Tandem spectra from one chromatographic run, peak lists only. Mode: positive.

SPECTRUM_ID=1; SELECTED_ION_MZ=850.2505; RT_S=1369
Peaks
73.0466   738
74.0486   52
147.0655   94
149.0451   105
191.0013   49
207.0327   340
208.0328   94
221.0839   63
223.0635   230
225.0432   206
248.9888   72
250.9678   87
265.0196   178
266.9989   324
267.9991   94
268.9785   82
281.0511   442
282.0518   109
283.0299   75
285.0093   168
297.0823   94
299.0608   208
324.9868   53
341.0176   218
342.0175   68
355.0695   999
356.0708   291
357.0680   205
359.0288   84
371.1009   446
372.1011   149
373.1003   55
429.0883   270
430.0880   105
431.0862   52
445.1201   74

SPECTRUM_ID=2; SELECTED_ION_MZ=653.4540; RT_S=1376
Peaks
432.2990   34
541.3284   90
583.4317   46
596.3826   999
597.3859   481
598.3885   87
653.4525   472

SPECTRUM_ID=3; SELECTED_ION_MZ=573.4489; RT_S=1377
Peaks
389.2075   76
515.4802   41
571.4661   55
573.4472   999

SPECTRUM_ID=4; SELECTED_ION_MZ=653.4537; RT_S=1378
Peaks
541.3275   114
596.3825   999
597.3845   398
598.3889   100
653.4519   485

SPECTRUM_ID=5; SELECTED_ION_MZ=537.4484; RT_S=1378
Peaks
129.9871   32
226.9517   38
265.9614   42
281.2084   999
282.2114   159
537.4476   584

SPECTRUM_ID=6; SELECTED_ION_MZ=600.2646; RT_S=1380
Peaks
405.2063   42
415.1911   56
417.2052   24
420.2304   26
429.2070   55
430.2135   53
431.1865   26
433.2366   24
443.2237   22
444.2290   40
445.2010   51
446.2071   38
457.2406   29
458.2077   23
458.2436   25
459.2168   42
460.2251   68
461.1960   85
461.2321   34
462.2036   40
475.2118   42
476.2182   49
477.2270   33
485.1960   27
485.2345   25
486.2044   28
487.2089   28
489.2258   39
500.2181   26
503.2432   29
515.2440   25
531.2387   46
559.2314   22
591.2599   125
592.2625   55
600.2648   999

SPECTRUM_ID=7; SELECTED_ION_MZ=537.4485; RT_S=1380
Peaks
265.9622   42
281.2086   999
282.2126   139
537.4474   815

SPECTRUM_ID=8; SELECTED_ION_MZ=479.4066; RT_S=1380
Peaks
195.1352   999
196.1386   95
223.1672   43
477.4254   18
479.4065   678

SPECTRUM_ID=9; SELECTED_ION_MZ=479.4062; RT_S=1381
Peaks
195.1353   999
196.1385   100
223.1675   17
479.4059   669

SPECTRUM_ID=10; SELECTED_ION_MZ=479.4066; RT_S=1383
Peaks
108.0809   14
195.1356   999
196.1389   87
197.1411   13
479.4067   584

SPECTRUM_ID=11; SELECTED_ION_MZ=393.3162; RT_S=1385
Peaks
81.0700   13
123.1169   35
124.1123   103
125.1158   13
136.0526   76
138.0496   29
141.0356   12
311.2935   17
323.2379   55
324.2458   999
325.2505   277
326.2517   44
368.3524   65
369.3589   14
393.3161   618

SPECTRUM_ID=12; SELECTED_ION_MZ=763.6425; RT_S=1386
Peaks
323.2376   20
324.2456   188
325.2511   50
389.2085   14
393.3160   999
394.3193   267
395.3172   58

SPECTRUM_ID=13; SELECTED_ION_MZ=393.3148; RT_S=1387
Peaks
124.1121   124
136.0524   75
323.2381   68
324.2454   999
325.2504   301
326.2400   33
368.3525   120
393.3159   764

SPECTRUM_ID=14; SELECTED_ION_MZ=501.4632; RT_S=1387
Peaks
226.9516   22
499.4474   171
501.4631   999

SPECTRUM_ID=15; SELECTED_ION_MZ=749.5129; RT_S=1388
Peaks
495.2934   53
611.4631   30
749.5164   999

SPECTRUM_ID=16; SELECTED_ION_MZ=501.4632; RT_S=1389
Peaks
226.9518   41
499.4117   22
499.4477   156
501.4632   999

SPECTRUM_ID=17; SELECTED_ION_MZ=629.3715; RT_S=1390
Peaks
559.4314   155
560.4359   62
627.5303   56
627.6028   41
629.3716   999

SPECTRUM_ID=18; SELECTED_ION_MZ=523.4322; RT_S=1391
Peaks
267.1926   999
268.1959   119
523.4319   394

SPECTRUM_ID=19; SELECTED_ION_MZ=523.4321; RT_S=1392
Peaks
267.1927   999
268.1957   140
523.4313   320

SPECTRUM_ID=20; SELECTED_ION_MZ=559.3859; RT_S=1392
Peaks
124.0872   45
275.1156   107
293.1253   999
294.1292   158
311.1361   145
389.2065   61
557.4886   438
559.3858   792

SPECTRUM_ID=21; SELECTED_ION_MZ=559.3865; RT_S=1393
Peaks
124.0868   41
275.1158   92
276.1190   43
293.1260   999
294.1291   192
311.1369   113
389.2085   90
557.4895   284
559.3856   767

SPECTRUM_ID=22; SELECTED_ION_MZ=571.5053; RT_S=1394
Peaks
124.0867   62
389.2084   83
569.4900   171
571.5053   999

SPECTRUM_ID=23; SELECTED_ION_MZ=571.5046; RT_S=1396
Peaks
124.0870   24
389.2077   35
569.4890   97
571.5052   999

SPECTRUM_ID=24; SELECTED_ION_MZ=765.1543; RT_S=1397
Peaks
765.1554   999

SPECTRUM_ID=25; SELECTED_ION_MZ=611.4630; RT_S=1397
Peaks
301.2131   29
611.4632   999

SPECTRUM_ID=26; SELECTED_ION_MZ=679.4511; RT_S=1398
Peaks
90.9774   58
611.4635   999
612.4686   357
613.4691   108
677.4832   51

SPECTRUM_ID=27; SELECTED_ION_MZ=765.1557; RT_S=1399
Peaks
763.5477   23
765.1553   999

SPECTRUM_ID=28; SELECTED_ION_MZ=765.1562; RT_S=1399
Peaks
763.5453   21
765.1551   999

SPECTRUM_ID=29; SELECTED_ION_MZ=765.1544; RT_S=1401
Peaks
763.5435   14
765.1545   999

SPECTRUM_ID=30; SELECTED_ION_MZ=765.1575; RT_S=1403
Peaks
765.1558   999

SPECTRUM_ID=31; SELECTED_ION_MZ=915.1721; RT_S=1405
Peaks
913.6168   73
915.1714   999

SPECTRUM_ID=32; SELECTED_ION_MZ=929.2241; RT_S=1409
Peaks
73.0466   14
207.0323   7
266.9995   6
281.0506   6
282.0518   6
355.0690   7
356.0711   7
357.0699   8
929.2239   999

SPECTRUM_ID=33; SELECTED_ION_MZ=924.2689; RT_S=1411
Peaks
73.0467   694
147.0659   118
149.0446   115
207.0324   324
221.0841   70
223.0635   128
225.0433   165
248.9890   53
250.9680   81
265.0201   152
266.0214   51
266.9987   442
267.9998   79
268.9776   51
281.0509   453
282.0515   137
283.0302   60
283.0483   84
285.0088   111
297.0837   108
299.0619   166
300.0615   46
324.9864   53
341.0182   224
342.0186   78
355.0694   999
356.0708   334
357.0677   157
359.0291   101
371.1013   407
372.1012   112
373.0986   89
429.0878   354
430.0863   69
431.0864   77
445.1197   117

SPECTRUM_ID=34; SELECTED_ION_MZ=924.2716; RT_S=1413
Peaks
73.0468   848
147.0650   142
207.0321   461
221.0848   100
223.0631   165
225.0431   290
248.9885   109
265.0196   172
266.9990   435
281.0511   639
282.0508   161
285.0095   213
297.0829   156
299.0615   272
300.0611   128
341.0173   295
355.0692   999
356.0709   352
357.0666   241
359.0280   166
371.1008   539
372.1009   121
373.0991   85
429.0878   406
430.0875   135
431.0859   104
445.1198   150

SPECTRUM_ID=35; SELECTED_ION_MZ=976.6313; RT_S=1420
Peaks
90.9763   70
226.9510   54
431.1855   58
431.2206   71
433.2370   55
434.2454   92
444.2276   55
445.2019   154
445.2343   78
446.2059   144
457.2368   77
459.2146   160
460.2230   389
461.2291   253
462.2337   56
485.2314   79
486.2371   55
487.2100   52
503.2398   67
505.2215   160
506.2250   73
515.2436   53
550.2581   71
591.2592   214
592.2603   121
697.3210   109
698.3308   347
699.3351   149
976.6280   999

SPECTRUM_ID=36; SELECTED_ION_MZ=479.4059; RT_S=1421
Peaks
477.4267   613
479.4059   999

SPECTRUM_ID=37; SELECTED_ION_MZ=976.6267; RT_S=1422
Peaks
226.9501   49
421.2377   48
430.9134   88
431.1857   65
431.2205   72
432.2283   55
433.2379   53
434.2443   99
444.2318   72
445.2024   169
446.2076   97
447.2148   57
457.2385   50
459.2146   96
460.2237   407
461.2315   235
477.2264   55
485.2306   101
486.2366   52
487.2109   87
487.2495   66
505.2229   119
506.2254   54
515.2426   53
519.2374   63
520.2434   55
531.2366   48
591.2580   222
592.2628   109
697.3247   136
698.3323   396
699.3357   215
976.6287   999

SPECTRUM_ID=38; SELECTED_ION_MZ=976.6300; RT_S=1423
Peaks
417.2068   74
430.2152   53
431.1849   110
431.2239   79
432.2295   56
433.2364   62
434.2462   117
444.2285   56
445.2023   159
446.2091   116
447.2155   66
457.2384   84
458.2455   51
459.2159   96
460.2249   418
461.2317   243
462.2350   73
477.2259   70
485.2332   95
487.2128   70
487.2479   62
489.2256   60
503.2429   87
505.2238   147
515.2433   74
531.2380   68
559.2346   56
565.2807   49
591.2589   206
592.2646   98
697.3250   98
698.3320   367
699.3351   141
841.6322   56
869.5582   50
976.6299   999

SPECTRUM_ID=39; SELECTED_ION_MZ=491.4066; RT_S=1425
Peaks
491.4075   999

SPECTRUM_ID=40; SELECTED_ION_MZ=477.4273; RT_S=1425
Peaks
477.4271   999

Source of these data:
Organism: Pseudo-nitzschia multistriata
Mass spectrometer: Bruker Daltonics maXis series
Material: cell pellet endo-metabolites
Medium: artificial sea water
Project: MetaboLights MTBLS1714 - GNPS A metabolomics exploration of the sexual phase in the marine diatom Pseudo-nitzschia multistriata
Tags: GNPS Metabolomics MetaboLights
MassIVE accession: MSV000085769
